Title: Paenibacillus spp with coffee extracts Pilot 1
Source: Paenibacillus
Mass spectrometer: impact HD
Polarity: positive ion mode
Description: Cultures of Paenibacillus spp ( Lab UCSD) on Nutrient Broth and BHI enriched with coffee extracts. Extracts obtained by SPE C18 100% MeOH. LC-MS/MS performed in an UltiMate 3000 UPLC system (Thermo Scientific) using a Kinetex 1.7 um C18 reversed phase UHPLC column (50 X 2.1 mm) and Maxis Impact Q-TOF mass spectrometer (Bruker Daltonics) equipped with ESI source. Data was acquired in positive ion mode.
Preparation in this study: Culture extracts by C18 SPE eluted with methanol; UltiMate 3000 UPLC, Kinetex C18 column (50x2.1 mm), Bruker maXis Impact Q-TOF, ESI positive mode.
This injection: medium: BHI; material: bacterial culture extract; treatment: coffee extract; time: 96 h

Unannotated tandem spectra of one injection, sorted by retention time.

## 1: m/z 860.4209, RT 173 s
171.049 ... 0.124
188.078 ... 0.089
203.079 ... 0.292
256.147 ... 0.062
260.106 ... 0.076
284.144 ... 0.079
355.149 ... 0.031
373.162 ... 1.000
374.164 ... 0.196
375.160 ... 0.073
454.223 ... 0.030
460.250 ... 0.104
488.246 ... 0.100
489.249 ... 0.036
656.325 ... 0.216
657.327 ... 0.061
658.325 ... 0.032
860.419 ... 0.135

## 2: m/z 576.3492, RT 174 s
110.035 ... 0.381
116.036 ... 0.141
138.035 ... 0.083
178.108 ... 0.228
183.124 ... 0.694
184.127 ... 0.091
206.106 ... 0.066
211.121 ... 0.710
212.125 ... 0.107
223.134 ... 1.000
224.137 ... 0.148
229.134 ... 0.116
251.132 ... 0.790
252.134 ... 0.122
326.194 ... 0.312
327.197 ... 0.064
461.281 ... 0.116
576.348 ... 0.120

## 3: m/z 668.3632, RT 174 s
70.021 ... 0.057
167.054 ... 0.072
184.083 ... 0.119
195.052 ... 0.066
201.100 ... 0.094
212.080 ... 0.526
213.083 ... 0.066
229.099 ... 0.031
229.134 ... 1.000
230.137 ... 0.148
264.117 ... 0.029
309.133 ... 0.075
326.159 ... 0.058
343.186 ... 0.074
377.210 ... 0.026
423.215 ... 0.037
440.244 ... 0.324
441.246 ... 0.089

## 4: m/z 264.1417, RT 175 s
81.028 ... 0.046
91.014 ... 0.057
103.017 ... 0.152
105.033 ... 0.105
117.034 ... 0.047
118.031 ... 0.135
119.038 ... 0.512
120.046 ... 0.511
130.033 ... 0.178
132.049 ... 0.064
144.050 ... 0.150
145.058 ... 0.055
156.052 ... 0.055
158.068 ... 0.052
190.134 ... 0.056
200.120 ... 0.307
218.132 ... 1.000
219.136 ... 0.080

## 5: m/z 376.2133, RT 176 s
70.021 ... 0.298
86.056 ... 0.098
98.022 ... 0.023
103.017 ... 0.048
110.035 ... 0.025
120.046 ... 0.680
121.050 ... 0.065
129.069 ... 0.034
132.069 ... 0.023
166.059 ... 0.024
183.123 ... 0.095
185.139 ... 0.043
214.108 ... 0.021
217.111 ... 0.119
229.134 ... 1.000
230.137 ... 0.114
245.108 ... 0.029
263.121 ... 0.103

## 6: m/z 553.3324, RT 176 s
70.021 ... 0.077
86.056 ... 0.045
120.047 ... 0.030
126.021 ... 0.047
129.070 ... 0.028
141.071 ... 0.028
155.089 ... 0.056
183.087 ... 0.049
183.124 ... 0.028
195.089 ... 0.054
200.116 ... 0.303
201.118 ... 0.040
228.113 ... 0.073
229.134 ... 0.969
230.137 ... 0.145
325.173 ... 0.028
326.195 ... 1.000
327.197 ... 0.223

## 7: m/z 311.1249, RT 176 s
70.021 ... 0.105
91.015 ... 0.112
98.937 ... 0.062
103.017 ... 0.083
107.012 ... 0.593
110.035 ... 0.076
112.998 ... 0.102
114.007 ... 0.209
119.015 ... 0.152
120.046 ... 0.875
121.049 ... 0.073
130.032 ... 0.135
136.044 ... 1.000
137.047 ... 0.082
146.030 ... 0.127
195.089 ... 0.092
205.074 ... 0.085
238.103 ... 0.186

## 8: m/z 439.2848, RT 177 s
70.021 ... 0.147
86.056 ... 0.119
98.022 ... 0.039
116.035 ... 0.176
126.022 ... 0.040
183.124 ... 1.000
184.127 ... 0.129
211.122 ... 0.755
212.125 ... 0.102
229.134 ... 0.146
324.216 ... 0.080
326.195 ... 0.071
439.284 ... 0.031

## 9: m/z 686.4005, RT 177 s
112.051 ... 0.026
155.053 ... 0.027
157.079 ... 0.035
169.081 ... 0.049
197.079 ... 0.066
214.108 ... 0.016
229.134 ... 0.123
413.223 ... 0.061
414.224 ... 0.016
430.250 ... 0.025
441.218 ... 0.029
458.245 ... 0.017
556.287 ... 0.039
573.313 ... 0.111
574.316 ... 0.039
669.374 ... 0.133
670.377 ... 0.058
686.401 ... 1.000

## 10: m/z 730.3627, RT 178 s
70.021 ... 0.095
129.069 ... 0.080
147.083 ... 0.125
167.053 ... 0.031
217.112 ... 0.261
218.115 ... 0.041
226.134 ... 0.163
230.093 ... 0.032
244.146 ... 1.000
245.109 ... 0.070
245.149 ... 0.134
340.121 ... 0.191
341.124 ... 0.042
391.225 ... 0.051
459.200 ... 0.048
488.282 ... 0.129
489.284 ... 0.043
730.362 ... 0.728

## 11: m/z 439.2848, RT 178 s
70.021 ... 0.168
86.056 ... 0.133
98.022 ... 0.041
116.035 ... 0.194
126.021 ... 0.040
183.124 ... 1.000
184.127 ... 0.141
211.121 ... 0.760
212.125 ... 0.096
229.134 ... 0.135
230.137 ... 0.021
324.215 ... 0.078
326.194 ... 0.063
439.284 ... 0.027

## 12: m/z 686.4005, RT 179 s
112.051 ... 0.028
155.052 ... 0.026
157.079 ... 0.039
169.081 ... 0.056
197.079 ... 0.070
214.108 ... 0.019
217.112 ... 0.018
229.134 ... 0.129
230.137 ... 0.018
413.222 ... 0.062
430.249 ... 0.026
441.219 ... 0.027
556.287 ... 0.042
573.313 ... 0.113
574.316 ... 0.041
669.373 ... 0.134
670.376 ... 0.059
686.400 ... 1.000
